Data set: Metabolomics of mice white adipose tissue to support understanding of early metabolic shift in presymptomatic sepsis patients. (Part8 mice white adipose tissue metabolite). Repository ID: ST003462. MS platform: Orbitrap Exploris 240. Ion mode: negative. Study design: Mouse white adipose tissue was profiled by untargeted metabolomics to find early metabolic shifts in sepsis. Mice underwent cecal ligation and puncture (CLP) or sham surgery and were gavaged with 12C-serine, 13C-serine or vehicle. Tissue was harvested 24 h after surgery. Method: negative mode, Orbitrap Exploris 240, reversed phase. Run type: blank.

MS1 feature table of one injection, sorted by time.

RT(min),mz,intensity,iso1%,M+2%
10.05,187.098,3.6e4,-,-
10.05,318.070,3.5e4,-,-
10.05,251.938,3.5e4,-,-
10.05,468.816,3.4e4,-,-
10.05,218.952,3.4e4,-,-
10.05,276.896,3.2e4,-,-
10.05,165.894,3.2e4,-,-
10.05,367.877,3.1e4,-,-
10.05,306.908,2.6e4,-,-
10.06,341.076,7.1e4,-,-
10.06,380.070,4.9e4,-,-
10.06,104.929,4.1e4,-,-
10.06,370.041,3.9e4,-,-
10.06,355.849,3.8e4,-,-
10.06,451.808,3.3e4,-,-
10.06,204.974,3.2e4,-,-
10.06,324.908,2.8e4,-,-
10.07,102.934,6.9e4,-,-
10.07,293.179,3.4e4,-,-
10.07,344.864,3.4e4,-,-
10.07,256.921,3.3e4,-,-
10.07,398.887,2.8e4,-,-
10.07,191.946,2.5e4,-,-
10.08,173.876,3.8e4,-,-
10.08,251.915,3.7e4,-,-
10.08,159.887,3.3e4,-,-
10.08,407.879,3.2e4,-,-
10.09,538.826,3.3e4,-,-
10.09,527.808,3.1e4,-,-
10.09,454.135,2.7e4,-,-
10.09,363.883,2.5e4,-,-
10.10,121.904,7.7e4,-,-
10.10,165.844,4.5e4,-,-
10.10,262.888,3.5e4,-,-
10.10,133.904,3.5e4,-,-
10.10,246.908,3.4e4,-,-
10.10,778.711,3.3e4,-,-
10.10,218.868,3.3e4,-,-
10.10,227.887,2.5e4,-,-
10.11,202.929,3.4e4,-,-
10.11,119.033,3.3e4,-,-
10.11,130.984,3.2e4,-,-
10.11,264.161,2.8e4,-,-
10.11,134.988,2.4e4,-,-
10.12,573.789,5.3e4,-,-
10.12,294.869,5.2e4,-,-
10.12,624.707,4.0e4,-,-
10.12,654.806,3.9e4,-,-
10.12,582.881,3.1e4,-,-
10.12,146.884,2.7e4,-,-
10.12,203.074,2.7e4,-,-
10.13,300.953,4.9e4,-,-
10.13,271.874,3.4e4,-,-
10.13,404.954,3.3e4,-,-
10.13,166.994,3.2e4,-,-
10.13,669.750,3.2e4,-,-
10.13,414.851,3.1e4,-,-
10.13,403.850,2.6e4,-,-
10.15,333.865,3.5e4,-,-
10.15,321.872,3.0e4,-,-
10.15,328.890,3.0e4,-,-
10.15,292.883,2.8e4,-,-
10.15,335.880,2.5e4,-,-
10.16,535.807,3.5e4,-,-
10.17,462.878,9.7e4,-,-
10.17,171.947,3.7e4,-,-
10.17,538.801,3.4e4,-,-
10.17,451.808,2.9e4,-,-
10.18,201.867,3.0e4,-,-
10.19,390.873,4.6e4,-,-
10.19,468.816,3.4e4,-,-
10.19,128.871,3.2e4,-,-
10.19,248.922,2.5e4,-,-
10.19,337.875,2.4e4,-,-
10.20,204.897,4.0e4,-,-
10.22,102.934,8.9e4,-,-
10.22,372.900,4.0e4,-,-
10.22,690.750,3.9e4,-,-
10.22,348.839,3.9e4,-,-
10.22,330.827,3.3e4,-,-
10.22,157.863,2.8e4,-,-
10.22,550.800,2.8e4,-,-
10.22,130.939,2.3e4,-,-
10.23,518.831,3.6e4,-,-
10.23,398.887,3.4e4,-,-
10.23,318.872,3.2e4,-,-
10.23,306.908,2.4e4,-,-
10.24,219.951,9.3e4,-,-
10.24,480.811,4.7e4,-,-
10.24,407.187,4.7e4,-,-
10.24,221.843,3.7e4,-,-
10.24,463.890,3.3e4,-,-
10.24,384.874,2.9e4,-,-
10.24,483.791,2.8e4,-,-
10.24,679.705,2.7e4,-,-
10.24,165.894,2.6e4,-,-
10.25,673.742,4.1e4,-,-
10.25,538.827,3.7e4,-,-
10.25,179.014,2.8e4,-,-
10.27,224.909,4.9e4,-,-
